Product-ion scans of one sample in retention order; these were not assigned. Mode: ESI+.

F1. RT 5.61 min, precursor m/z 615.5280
81.071,32 117.032,15 131.087,11 145.027,49 145.099,11 175.112,17 177.056,100 178.061,11 199.144,17 205.901,30 245.140,17 277.215,29 279.232,12 317.284,11 325.273,10 339.289,21 381.200,12 397.144,13 411.288,10 489.102,19 499.250,14 505.416,14 569.547,14 574.285,15 597.474,11 599.505,28 600.405,12 600.501,11.

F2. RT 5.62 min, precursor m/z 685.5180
126.970,19 145.031,17 156.004,17 176.032,22 184.073,100 207.033,24 227.035,22 326.185,25 335.171,19 340.288,23 351.248,38 352.393,18 357.146,16 371.162,42 371.188,27 372.186,24 373.185,28 374.165,18 375.160,17 375.187,32 407.278,33 428.203,23 480.289,21 535.221,19 542.348,22 559.166,17 648.301,21 654.562,17.

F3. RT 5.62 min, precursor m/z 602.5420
255.943,4 306.280,100 307.282,20 322.273,30 324.291,10 340.282,4.

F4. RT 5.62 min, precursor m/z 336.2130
69.074,23 81.072,44 93.069,21 139.115,17 149.132,27 161.144,29 175.149,26 199.158,22 214.160,20 227.080,35 235.144,27 237.088,19 250.112,35 252.065,35 256.036,24 257.052,27 275.255,35 276.237,65 283.151,29 293.258,100 311.235,31 320.219,19 320.260,26 321.207,26 336.215,43.

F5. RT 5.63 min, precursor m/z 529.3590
133.068,40 159.112,57 249.983,52 256.165,40 264.076,63 277.126,41 293.166,27 305.218,50 319.185,30 344.217,56 345.236,40 360.128,25 371.348,27 392.117,26 406.119,52 429.240,44 430.157,29 447.124,40 470.382,40 487.115,29 490.248,59 493.339,40 498.334,31 511.342,100 512.338,33 513.373,36 514.275,27 522.266,38.

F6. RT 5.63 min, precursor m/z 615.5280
107.087,9 123.118,8 145.030,43 145.099,8 145.186,7 149.127,8 177.056,100 199.145,8 233.037,7 261.226,12 275.193,14 277.216,10 280.228,8 289.249,6 306.006,7 317.257,7 325.275,8 335.252,8 337.285,10 339.287,21 373.174,10 379.170,12 405.808,8 506.176,7 525.466,9 559.473,12 599.351,8 599.495,8.

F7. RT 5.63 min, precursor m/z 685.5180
155.071,68 184.078,85 185.071,24 186.020,21 193.127,54 221.053,26 231.065,24 250.068,42 251.088,27 264.069,23 351.258,84 369.158,28 371.175,74 372.197,30 373.166,31 373.188,57 375.191,40 376.180,27 407.280,100 523.981,32 586.918,45 593.168,22 598.381,24 613.410,21 620.502,29 632.371,20 644.354,22 669.446,24.

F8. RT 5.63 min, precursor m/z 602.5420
177.053,4 306.277,100 307.272,11 307.289,15 322.275,41 323.277,10 324.287,12 325.289,7 386.055,4.

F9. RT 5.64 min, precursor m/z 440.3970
283.264,32 284.267,5 300.290,12 340.322,100 341.325,21.

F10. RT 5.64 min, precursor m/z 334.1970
81.071,18 123.994,14 173.938,23 194.114,64 197.015,21 208.130,18 220.129,15 224.773,40 233.112,14 241.275,16 250.117,33 258.871,17 263.234,17 267.051,15 276.075,13 277.100,20 277.224,16 292.226,43 293.258,32 298.182,14 307.267,46 309.132,16 313.206,16 316.228,15 318.243,38 319.252,20 320.178,15 334.200,100.

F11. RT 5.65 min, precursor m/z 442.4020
283.263,12 284.267,29 301.293,8 340.321,23 341.325,100 342.327,17.

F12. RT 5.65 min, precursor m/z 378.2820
105.068,26 122.070,100 131.087,43 133.104,47 140.084,53 183.121,30 254.059,39 293.193,37 295.047,35 297.039,60 298.966,32 323.169,30 336.168,76 337.106,70 337.171,93 338.111,84 339.120,32 339.187,40 339.210,38 340.168,26 340.206,27 341.213,25 351.308,39 359.269,30 360.239,24 363.195,45.

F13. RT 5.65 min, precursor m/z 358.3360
316.226,100 317.180,4 317.227,31 318.239,8 320.253,6 326.226,5 339.083,4 340.089,4 340.352,15.

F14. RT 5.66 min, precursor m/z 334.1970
105.070,68 131.087,52 163.105,46 166.942,50 171.121,37 179.112,44 195.032,49 195.048,87 208.133,44 211.029,42 213.083,38 229.028,41 243.218,37 250.113,90 251.073,100 253.052,78 254.053,40 255.018,39 261.223,45 263.240,43 265.110,58 291.172,57 292.225,83 293.030,59 299.237,81 317.179,38 318.246,88 332.124,80.

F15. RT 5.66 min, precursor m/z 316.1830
235.008,70 279.088,100.

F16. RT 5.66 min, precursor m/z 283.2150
81.074,63 95.086,57 109.099,100 111.083,39 121.107,52 134.102,57 159.117,44 163.114,50 168.014,39 168.099,47 171.118,54 172.857,59 173.133,49 183.112,45 185.133,59 199.115,69 199.147,89 201.128,72 213.891,59 225.161,40 239.142,42 240.242,42 241.237,44 242.067,43 243.009,39.

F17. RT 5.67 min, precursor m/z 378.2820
131.080,55 133.982,61 147.016,50 154.987,62 161.101,46 173.134,44 240.033,67 241.158,44 241.190,51 241.201,56 291.093,60 317.008,58 333.215,41 334.215,75 336.183,61 337.109,100 337.172,91 337.194,43 338.130,66 339.178,77 339.191,45 339.215,45 340.115,51 340.177,62 341.174,43 359.237,79 364.220,49 365.158,45.

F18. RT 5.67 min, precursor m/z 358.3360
140.108,5 171.002,6 227.153,6 245.189,5 255.177,5 273.001,5 273.195,7 277.084,6 278.057,5 279.068,10 279.167,14 305.055,4 315.160,13 316.226,100 317.176,9 317.228,39 318.248,20 320.242,10 320.256,28 321.210,5 321.234,8 326.210,5 326.248,5 339.070,14 339.090,11 340.091,12 340.237,6 340.356,6.

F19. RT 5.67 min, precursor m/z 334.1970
67.057,8 81.069,10 95.085,9 156.983,12 165.015,8 170.015,11 170.993,16 177.022,24 181.017,9 185.006,16 187.007,9 233.218,8 238.066,9 253.064,23 253.830,8 254.058,8 255.068,12 261.215,9 263.236,10 264.088,7 280.017,8 292.195,8 292.225,12 297.127,9 310.924,13 315.214,14 326.289,12 334.199,100.

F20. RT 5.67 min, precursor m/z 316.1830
149.098,46 183.090,69 192.951,100 215.873,41 227.057,43 229.152,62 233.075,58 236.039,43 237.054,52 238.036,40 240.148,45 245.192,40 274.244,57 278.054,48 279.068,44 300.171,66.

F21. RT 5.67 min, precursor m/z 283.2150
104.929,86 119.084,46 151.043,59 153.088,55 166.075,45 175.080,46 186.015,42 186.081,47 189.026,60 197.138,62 199.143,100 211.137,85 213.127,53 213.890,41 216.884,49 227.122,83 227.142,47 243.056,99 244.131,51 246.032,71 255.176,68 264.200,70 265.149,48.

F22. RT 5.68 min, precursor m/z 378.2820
95.085,55 122.075,56 133.105,63 143.084,57 148.985,50 240.093,59 276.213,64 295.046,59 296.114,100 299.072,61 299.194,86 304.219,61 320.177,49 322.239,81 325.355,59 334.184,64 334.208,55 336.184,48 337.126,49 337.178,77 339.173,54 339.193,68 339.218,82 340.212,48 361.203,61.

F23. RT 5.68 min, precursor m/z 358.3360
123.123,7 173.135,6 176.021,7 240.139,10 243.099,6 252.954,8 253.194,6 279.058,11 279.070,8 280.074,16 296.330,7 297.073,6 299.204,8 316.214,13 316.229,26 317.172,58 317.192,8 317.219,8 317.237,11 318.241,31 319.099,6 320.068,11 320.255,100 321.256,22 324.979,6 339.228,7 340.366,7 343.240,7.

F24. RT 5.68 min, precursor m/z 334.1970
81.069,91 91.051,100 93.070,94 105.070,50 107.087,90 121.102,39 133.104,47 157.978,44 171.004,52 179.017,47 184.032,64 187.002,48 193.156,57 200.037,56 227.161,40 233.085,70 238.073,42 246.088,39 247.155,52 251.106,58 252.070,44 253.053,39 281.183,37 281.223,63 292.222,59 307.094,40 321.180,49 331.114,67.

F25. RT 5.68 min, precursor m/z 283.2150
107.083,13 117.076,12 133.103,34 143.082,32 147.112,18 157.098,19 158.146,12 158.981,20 164.075,11 187.116,18 191.936,13 199.151,14 213.890,18 225.156,16 225.284,14 237.021,13 239.177,24 240.072,14 240.184,23 242.053,28 243.076,27 244.049,13 246.021,11 257.209,12 258.260,25 266.208,12 267.188,24 283.218,100.

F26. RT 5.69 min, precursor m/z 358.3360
121.104,13 123.084,12 157.102,16 159.078,13 195.117,9 221.970,11 238.079,10 242.126,11 259.202,9 279.070,22 296.338,17 297.144,16 298.184,19 313.236,8 316.162,10 316.223,46 317.111,9 317.174,100 317.211,11 318.175,17 318.234,29 319.224,10 320.241,14 320.259,68 321.239,17 341.196,13 341.244,18.

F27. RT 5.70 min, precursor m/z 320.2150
67.058,22 157.101,16 157.985,17 199.860,20 208.995,17 224.200,18 239.888,19 241.051,17 241.887,15 261.112,22 262.093,17 265.015,16 278.056,15 278.087,33 279.090,60 279.150,19 279.220,18 280.093,30 280.267,100 281.037,15 281.052,20 281.072,15 281.265,18 282.045,30 282.064,15 283.048,27 303.147,22 308.206,22.

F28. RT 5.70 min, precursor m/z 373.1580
81.072,5 156.982,4 191.140,9 201.126,4 201.138,4 215.140,7 233.150,7 234.163,6 235.160,7 267.168,4 302.193,9 311.296,10 326.344,5 331.138,7 332.114,5 333.132,11 333.146,9 333.166,7 333.196,6 334.143,7 334.231,6 335.164,100 335.219,13 336.161,10 355.213,6 355.263,6 356.228,6 368.337,5.

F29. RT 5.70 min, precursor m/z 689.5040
184.072,7 371.170,11 373.188,100 374.190,22 375.185,49 376.183,11.

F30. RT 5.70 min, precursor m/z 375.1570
102.092,7 121.100,12 147.124,7 166.130,8 170.996,8 211.030,8 215.146,9 226.046,8 234.165,8 252.113,12 283.993,7 302.198,14 311.295,12 333.132,18 333.150,8 333.198,8 334.174,6 334.232,23 335.128,10 335.164,100 335.215,7 335.238,9 336.166,30 336.183,16 337.228,6 358.194,7 359.302,16 368.346,24.

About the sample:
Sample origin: Lecanicillium psalliotae
Instrument: Xevo TQ MS
Study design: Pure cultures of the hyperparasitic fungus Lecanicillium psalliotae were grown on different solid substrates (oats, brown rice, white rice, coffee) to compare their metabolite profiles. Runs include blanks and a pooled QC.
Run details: strain: H35; medium: brown rice
Title: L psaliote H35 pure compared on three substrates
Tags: Hyperparasite fungi
